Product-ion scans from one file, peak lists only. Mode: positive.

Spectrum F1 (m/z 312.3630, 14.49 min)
mz:256.266 int:6.5
mz:312.358 int:19.6
mz:312.361 int:29.7
mz:312.364 int:81.9
mz:312.367 int:100.0

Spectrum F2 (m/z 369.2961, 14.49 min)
mz:329.243 int:10.0
mz:369.297 int:49.3
mz:369.300 int:100.0

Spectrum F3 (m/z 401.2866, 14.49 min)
mz:143.011 int:2.1
mz:148.938 int:2.6
mz:233.067 int:4.3
mz:299.165 int:3.1
mz:300.166 int:5.9
mz:354.242 int:2.9
mz:357.187 int:2.6
mz:360.993 int:3.0
mz:361.158 int:1.6
mz:401.289 int:100.0
mz:401.292 int:62.9

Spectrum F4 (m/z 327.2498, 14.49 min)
mz:107.089 int:25.5
mz:120.046 int:17.4
mz:327.250 int:100.0
mz:327.253 int:82.1

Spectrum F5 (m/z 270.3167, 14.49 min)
mz:186.224 int:2.3
mz:186.226 int:1.1
mz:270.317 int:26.2
mz:270.319 int:100.0

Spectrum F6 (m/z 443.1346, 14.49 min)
mz:109.973 int:5.5
mz:114.032 int:8.1
mz:144.041 int:8.1
mz:158.967 int:5.1
mz:170.975 int:5.7
mz:190.996 int:5.3
mz:192.945 int:8.1
mz:232.898 int:3.5
mz:258.914 int:7.2
mz:263.983 int:4.6
mz:287.964 int:6.8
mz:290.870 int:2.5
mz:307.848 int:4.9
mz:375.987 int:3.7
mz:378.872 int:2.8
mz:443.131 int:15.1
mz:443.137 int:43.9
mz:443.141 int:100.0

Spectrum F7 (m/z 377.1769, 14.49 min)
mz:111.043 int:7.4
mz:112.919 int:0.9
mz:116.054 int:6.7
mz:116.055 int:5.2
mz:129.912 int:1.0
mz:191.073 int:7.0
mz:206.983 int:7.8
mz:238.957 int:7.5
mz:241.995 int:6.0
mz:244.134 int:5.6
mz:291.081 int:0.9
mz:309.989 int:4.6
mz:331.138 int:4.5
mz:334.925 int:6.5
mz:377.177 int:28.4
mz:377.180 int:100.0

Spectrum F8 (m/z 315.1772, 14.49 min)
mz:148.000 int:7.2
mz:204.033 int:8.1
mz:230.009 int:6.2
mz:255.159 int:5.5
mz:315.180 int:100.0

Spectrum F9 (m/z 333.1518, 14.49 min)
mz:98.036 int:9.5
mz:118.976 int:4.9
mz:148.984 int:6.6
mz:182.019 int:4.1
mz:196.983 int:7.0
mz:198.999 int:6.2
mz:247.979 int:1.5
mz:265.065 int:6.2
mz:270.114 int:1.1
mz:270.784 int:2.8
mz:287.149 int:5.4
mz:288.152 int:6.5
mz:288.155 int:3.4
mz:333.151 int:58.8
mz:333.154 int:100.0

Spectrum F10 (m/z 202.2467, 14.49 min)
mz:116.146 int:43.3
mz:117.149 int:43.4
mz:202.245 int:100.0

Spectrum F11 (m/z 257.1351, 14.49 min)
mz:197.991 int:14.4
mz:198.995 int:34.9
mz:257.135 int:59.5
mz:257.137 int:100.0

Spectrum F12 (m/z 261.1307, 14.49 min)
mz:162.014 int:10.2
mz:261.131 int:32.6
mz:261.133 int:100.0

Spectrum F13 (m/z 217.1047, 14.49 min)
mz:217.105 int:22.4
mz:217.107 int:100.0
mz:217.109 int:64.1

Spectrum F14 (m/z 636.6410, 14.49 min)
mz:100.115 int:50.0
mz:101.072 int:81.7
mz:101.112 int:46.1
mz:102.092 int:48.3
mz:137.133 int:48.3
mz:537.539 int:93.9
mz:537.553 int:26.1
mz:537.667 int:17.2
mz:538.543 int:100.0
mz:540.555 int:23.9
mz:593.600 int:40.0

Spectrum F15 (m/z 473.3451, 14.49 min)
mz:118.124 int:25.0
mz:343.174 int:27.0
mz:382.999 int:7.9
mz:473.345 int:100.0
mz:473.348 int:88.5
mz:473.352 int:19.0

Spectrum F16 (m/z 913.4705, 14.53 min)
mz:682.426 int:8.4
mz:779.101 int:21.6
mz:789.470 int:17.4
mz:828.213 int:11.9
mz:853.474 int:13.2
mz:904.552 int:19.7
mz:905.507 int:18.4
mz:908.572 int:18.4
mz:909.558 int:13.2
mz:911.385 int:3.5
mz:911.490 int:40.3
mz:911.542 int:16.1
mz:913.480 int:100.0

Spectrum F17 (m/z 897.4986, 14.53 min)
mz:441.177 int:11.0
mz:464.656 int:1.9
mz:720.438 int:9.7
mz:742.340 int:12.2
mz:760.324 int:8.7
mz:895.019 int:5.1
mz:897.503 int:100.0

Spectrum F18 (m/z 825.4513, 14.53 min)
mz:97.027 int:20.0
mz:220.126 int:2.6
mz:609.350 int:11.9
mz:760.568 int:5.9
mz:812.566 int:2.6
mz:823.508 int:3.3
mz:825.454 int:19.0
mz:825.459 int:100.0
mz:825.464 int:32.1

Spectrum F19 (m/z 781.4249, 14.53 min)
mz:111.043 int:19.2
mz:112.051 int:16.3
mz:355.227 int:25.6
mz:506.204 int:2.8
mz:711.347 int:15.8
mz:711.486 int:4.2
mz:747.416 int:9.0
mz:779.414 int:14.6
mz:779.485 int:20.0
mz:781.427 int:96.3
mz:781.436 int:100.0

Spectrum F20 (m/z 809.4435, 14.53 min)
mz:181.951 int:8.1
mz:411.137 int:7.2
mz:609.350 int:12.4
mz:628.278 int:13.4
mz:807.429 int:2.9
mz:809.447 int:100.0

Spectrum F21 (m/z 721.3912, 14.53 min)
mz:133.089 int:6.0
mz:155.069 int:8.4
mz:171.066 int:6.7
mz:311.934 int:7.8
mz:566.259 int:8.2
mz:641.053 int:7.1
mz:679.482 int:6.1
mz:697.402 int:7.7
mz:716.435 int:9.1
mz:717.438 int:7.5
mz:719.072 int:6.7
mz:719.378 int:12.3
mz:719.462 int:10.6
mz:721.384 int:14.1
mz:721.388 int:18.7
mz:721.392 int:43.9
mz:721.396 int:100.0
mz:721.401 int:61.4

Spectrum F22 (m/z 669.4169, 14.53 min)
mz:101.061 int:14.5
mz:101.063 int:30.5
mz:101.066 int:7.3
mz:173.118 int:17.9
mz:173.123 int:8.2
mz:174.124 int:7.6
mz:260.177 int:8.5
mz:475.282 int:6.2
mz:516.089 int:7.4
mz:517.127 int:8.3
mz:531.252 int:6.6
mz:601.376 int:7.7
mz:651.478 int:10.6
mz:667.446 int:6.1
mz:667.458 int:10.1
mz:669.415 int:63.1
mz:669.419 int:100.0
mz:669.423 int:42.6

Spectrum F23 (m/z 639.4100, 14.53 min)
mz:101.060 int:16.1
mz:350.271 int:19.0
mz:426.311 int:32.3
mz:442.160 int:21.2
mz:552.327 int:19.9
mz:553.226 int:12.3
mz:558.379 int:12.3
mz:637.365 int:21.8
mz:637.401 int:21.5
mz:639.409 int:100.0

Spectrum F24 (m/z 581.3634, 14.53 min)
mz:96.055 int:6.4
mz:140.073 int:3.2
mz:155.088 int:4.5
mz:173.021 int:5.8
mz:173.123 int:6.2
mz:189.031 int:3.8
mz:359.212 int:3.5
mz:515.153 int:2.1
mz:515.268 int:3.3
mz:579.402 int:11.1
mz:579.855 int:0.8
mz:581.359 int:14.4
mz:581.363 int:21.4
mz:581.367 int:100.0
mz:581.370 int:44.0

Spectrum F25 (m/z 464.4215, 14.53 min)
mz:124.112 int:26.6
mz:177.121 int:9.5
mz:198.151 int:16.8
mz:211.187 int:22.7
mz:401.381 int:2.8
mz:460.767 int:5.9
mz:464.421 int:100.0
mz:464.428 int:89.4

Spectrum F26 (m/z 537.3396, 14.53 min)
mz:95.048 int:2.8
mz:112.051 int:10.2
mz:127.036 int:7.0
mz:156.080 int:6.3
mz:186.090 int:12.1
mz:452.178 int:10.1
mz:537.337 int:35.7
mz:537.341 int:100.0
mz:537.345 int:16.0

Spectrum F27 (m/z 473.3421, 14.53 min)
mz:205.089 int:7.3
mz:325.275 int:9.4
mz:399.250 int:11.9
mz:401.257 int:8.2
mz:427.258 int:15.0
mz:433.355 int:3.8
mz:434.106 int:6.8
mz:473.341 int:26.5
mz:473.348 int:100.0

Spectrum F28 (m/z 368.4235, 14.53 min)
mz:198.187 int:4.6
mz:368.426 int:19.1
mz:368.429 int:100.0

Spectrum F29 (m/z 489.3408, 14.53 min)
mz:130.161 int:4.0
mz:133.089 int:6.4
mz:156.078 int:6.2
mz:184.979 int:3.9
mz:387.291 int:5.8
mz:455.174 int:6.1
mz:489.338 int:67.5
mz:489.341 int:100.0
mz:489.345 int:44.7
mz:489.348 int:28.1

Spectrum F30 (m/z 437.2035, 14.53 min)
mz:101.071 int:8.3
mz:105.070 int:14.0
mz:120.967 int:14.7
mz:199.153 int:10.0
mz:283.192 int:10.7
mz:322.156 int:11.6
mz:361.230 int:15.8
mz:368.117 int:7.1
mz:398.095 int:12.7
mz:437.209 int:100.0

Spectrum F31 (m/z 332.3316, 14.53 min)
mz:119.087 int:4.0
mz:240.270 int:5.8
mz:240.273 int:3.9
mz:240.275 int:2.2
mz:241.278 int:4.2
mz:332.330 int:22.4
mz:332.333 int:16.3
mz:332.336 int:100.0

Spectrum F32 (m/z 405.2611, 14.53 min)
mz:102.093 int:4.5
mz:104.017 int:2.4
mz:131.163 int:3.6
mz:337.144 int:2.9
mz:339.149 int:3.4
mz:339.160 int:3.7
mz:405.259 int:20.0
mz:405.262 int:100.0
mz:405.265 int:52.6

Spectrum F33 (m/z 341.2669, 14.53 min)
mz:340.288 int:18.3
mz:340.340 int:19.3
mz:341.265 int:63.1
mz:341.268 int:100.0
mz:341.271 int:76.2
mz:341.274 int:23.8

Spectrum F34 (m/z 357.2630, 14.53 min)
mz:115.041 int:3.8
mz:119.076 int:4.2
mz:141.055 int:0.5
mz:148.090 int:4.3
mz:221.097 int:1.6
mz:357.259 int:24.9
mz:357.265 int:100.0
mz:357.268 int:27.7

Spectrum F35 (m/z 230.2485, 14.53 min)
mz:115.133 int:8.0
mz:177.016 int:10.4
mz:212.236 int:8.3
mz:212.240 int:18.7
mz:212.245 int:9.4
mz:230.248 int:100.0
mz:230.251 int:94.5

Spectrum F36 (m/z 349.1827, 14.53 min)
mz:103.014 int:2.6
mz:126.977 int:4.2
mz:199.972 int:0.7
mz:200.865 int:4.7
mz:213.012 int:3.8
mz:265.938 int:6.9
mz:281.002 int:2.5
mz:349.183 int:34.1
mz:349.186 int:100.0

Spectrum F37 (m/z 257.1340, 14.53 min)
mz:126.975 int:7.6
mz:132.990 int:14.0
mz:149.096 int:16.8
mz:188.031 int:14.3
mz:198.997 int:7.6
mz:257.135 int:72.0
mz:257.137 int:100.0

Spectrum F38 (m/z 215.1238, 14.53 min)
mz:95.085 int:6.9
mz:114.037 int:6.9
mz:215.125 int:19.2
mz:215.128 int:100.0

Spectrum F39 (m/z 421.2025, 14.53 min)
mz:226.012 int:15.3
mz:347.170 int:19.0
mz:419.167 int:26.4
mz:419.222 int:15.3
mz:421.204 int:100.0
mz:421.207 int:24.5

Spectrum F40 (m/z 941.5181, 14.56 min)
mz:225.134 int:31.9
mz:873.525 int:11.5
mz:941.523 int:100.0
mz:941.528 int:45.9

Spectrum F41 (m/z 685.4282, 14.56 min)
mz:146.120 int:31.8
mz:621.633 int:27.9
mz:685.427 int:100.0

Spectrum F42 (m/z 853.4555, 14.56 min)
mz:133.089 int:62.1
mz:158.969 int:100.0
mz:463.920 int:13.5
mz:851.527 int:50.0

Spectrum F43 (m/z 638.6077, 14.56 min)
mz:95.088 int:39.0
mz:99.117 int:18.2
mz:100.115 int:89.3
mz:101.072 int:65.2
mz:101.115 int:42.3
mz:102.092 int:63.1
mz:299.315 int:33.7
mz:311.298 int:28.9
mz:537.531 int:32.6
mz:537.539 int:38.5
mz:537.550 int:47.6
mz:538.539 int:100.0
mz:539.090 int:16.0
mz:603.591 int:5.3
mz:636.607 int:22.5
mz:638.606 int:65.8

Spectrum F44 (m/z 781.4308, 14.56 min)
mz:112.057 int:14.9
mz:171.066 int:12.5
mz:381.097 int:11.8
mz:409.331 int:1.7
mz:421.233 int:13.5
mz:433.247 int:1.9
mz:615.490 int:10.6
mz:711.482 int:4.3
mz:779.529 int:4.6
mz:779.547 int:6.0
mz:779.595 int:9.9
mz:781.423 int:56.6
mz:781.427 int:100.0
mz:781.432 int:37.7
mz:781.436 int:63.3
mz:781.441 int:26.8

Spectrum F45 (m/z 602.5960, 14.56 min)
mz:600.586 int:15.0
mz:602.597 int:100.0
mz:602.601 int:20.7

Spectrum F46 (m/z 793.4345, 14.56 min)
mz:121.068 int:11.6
mz:133.089 int:8.1
mz:243.946 int:6.0
mz:341.148 int:9.4
mz:574.256 int:8.2
mz:610.349 int:5.0
mz:665.451 int:5.5
mz:723.380 int:6.1
mz:723.401 int:6.7
mz:772.455 int:9.9
mz:784.425 int:8.8
mz:788.463 int:4.3
mz:791.398 int:6.0
mz:791.443 int:5.8
mz:793.431 int:41.9
mz:793.436 int:100.0
mz:793.440 int:79.4
mz:793.445 int:37.8

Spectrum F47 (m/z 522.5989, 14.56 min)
mz:520.579 int:7.7
mz:522.593 int:96.7
mz:522.597 int:42.2
mz:522.600 int:100.0
mz:522.604 int:65.3

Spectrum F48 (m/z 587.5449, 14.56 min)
mz:130.159 int:50.4
mz:131.165 int:17.9
mz:330.253 int:11.7
mz:587.552 int:100.0

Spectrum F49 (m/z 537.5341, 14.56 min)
mz:95.091 int:1.8
mz:109.103 int:1.7
mz:123.121 int:3.8
mz:125.137 int:2.9
mz:151.152 int:3.9
mz:281.296 int:15.2
mz:282.283 int:11.6
mz:282.305 int:1.2
mz:283.280 int:5.0
mz:299.307 int:20.7
mz:300.308 int:4.8
mz:328.338 int:0.5
mz:519.523 int:3.9
mz:537.539 int:100.0

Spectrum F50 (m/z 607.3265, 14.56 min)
mz:353.309 int:2.7
mz:373.023 int:6.0
mz:476.268 int:5.6
mz:539.358 int:6.7
mz:544.921 int:2.1
mz:591.450 int:6.8
mz:605.351 int:5.5
mz:605.397 int:12.0
mz:605.448 int:6.1
mz:607.327 int:100.0

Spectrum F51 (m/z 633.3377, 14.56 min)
mz:111.008 int:5.3
mz:126.029 int:9.3
mz:128.047 int:6.7
mz:138.103 int:6.5
mz:141.057 int:6.2
mz:156.076 int:5.7
mz:171.083 int:5.4
mz:187.090 int:6.5
mz:199.138 int:4.8
mz:344.223 int:5.9
mz:431.279 int:5.6
mz:498.200 int:6.2
mz:565.181 int:5.9
mz:631.327 int:4.9
mz:633.334 int:15.7
mz:633.338 int:22.4
mz:633.342 int:62.2
mz:633.346 int:100.0

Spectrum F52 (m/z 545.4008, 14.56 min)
mz:129.103 int:7.6
mz:131.167 int:7.6
mz:146.122 int:6.1
mz:200.238 int:10.2
mz:291.232 int:3.6
mz:399.215 int:9.5
mz:457.246 int:10.7
mz:479.125 int:3.0
mz:479.197 int:5.5
mz:501.253 int:6.9
mz:527.405 int:1.8
mz:529.378 int:6.9
mz:529.381 int:4.4
mz:545.397 int:30.5
mz:545.401 int:52.9
mz:545.404 int:100.0
mz:545.408 int:14.9

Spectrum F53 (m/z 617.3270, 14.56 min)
mz:141.085 int:7.9
mz:142.057 int:7.1
mz:158.965 int:4.5
mz:480.069 int:5.1
mz:481.223 int:12.9
mz:483.107 int:5.5
mz:549.327 int:4.5
mz:571.177 int:4.5
mz:615.282 int:14.1
mz:617.334 int:100.0

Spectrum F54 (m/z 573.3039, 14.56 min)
mz:103.039 int:6.8
mz:140.043 int:10.7
mz:200.109 int:5.4
mz:457.314 int:3.1
mz:557.382 int:6.3
mz:571.291 int:4.9
mz:573.306 int:100.0

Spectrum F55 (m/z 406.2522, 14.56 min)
mz:95.085 int:2.2
mz:103.054 int:6.2
mz:108.082 int:3.9
mz:118.064 int:5.0
mz:118.070 int:3.0
mz:119.085 int:6.5
mz:119.088 int:7.4
mz:166.076 int:4.4
mz:195.106 int:4.6
mz:196.110 int:4.5
mz:196.112 int:8.1
mz:196.114 int:17.2
mz:196.116 int:4.6
mz:196.130 int:4.8
mz:197.120 int:4.8
mz:390.226 int:3.1
mz:406.252 int:56.4
mz:406.255 int:100.0

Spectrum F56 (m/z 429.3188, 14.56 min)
mz:119.088 int:22.8
mz:121.968 int:16.3
mz:158.098 int:16.1
mz:171.066 int:20.6
mz:304.135 int:14.6
mz:343.226 int:13.0
mz:344.231 int:18.6
mz:345.006 int:3.7
mz:389.294 int:11.8
mz:391.101 int:3.1
mz:411.313 int:12.4
mz:429.315 int:65.9
mz:429.318 int:54.1
mz:429.322 int:100.0
mz:429.325 int:27.0

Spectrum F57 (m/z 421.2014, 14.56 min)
mz:129.058 int:7.2
mz:130.033 int:8.6
mz:149.020 int:20.5
mz:168.983 int:20.5
mz:185.080 int:14.8
mz:219.065 int:17.3
mz:229.108 int:12.6
mz:231.067 int:14.3
mz:269.040 int:21.5
mz:285.033 int:23.5
mz:295.017 int:17.0
mz:347.170 int:17.8
mz:353.021 int:17.3
mz:380.927 int:7.9
mz:421.201 int:100.0
mz:421.204 int:45.2
mz:421.207 int:86.9

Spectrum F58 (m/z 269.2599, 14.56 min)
mz:100.112 int:4.5
mz:100.115 int:4.5
mz:102.128 int:4.5
mz:102.130 int:12.4
mz:114.131 int:4.2
mz:184.209 int:5.6
mz:184.211 int:4.5
mz:184.213 int:4.4
mz:186.224 int:100.0
mz:186.226 int:66.3
mz:187.230 int:2.5
mz:252.237 int:2.7
mz:269.263 int:5.4

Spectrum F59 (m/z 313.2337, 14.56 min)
mz:247.096 int:5.2
mz:254.219 int:7.6
mz:271.987 int:2.3
mz:313.236 int:100.0

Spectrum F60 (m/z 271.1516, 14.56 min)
mz:135.006 int:22.1
mz:136.011 int:10.2
mz:258.065 int:8.8
mz:271.154 int:100.0

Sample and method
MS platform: timsTOF fleX
Study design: Raw timsTOF fleX data were converted to open formats (mzML, imzML) with the TIMSCONVERT workflow to preserve ion mobility data. Samples include extracts from Penicillium atramentosum and Vibrio cholerae, alongside a methanol solvent control.
Run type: blank
Method: timsTOF fleX
Project: TIMSCONVERT Raw Data LC-TIMS-MS/MS MALDI-TIMS-qTOF-DD MAALDI-TIMS-qTOF-IMS
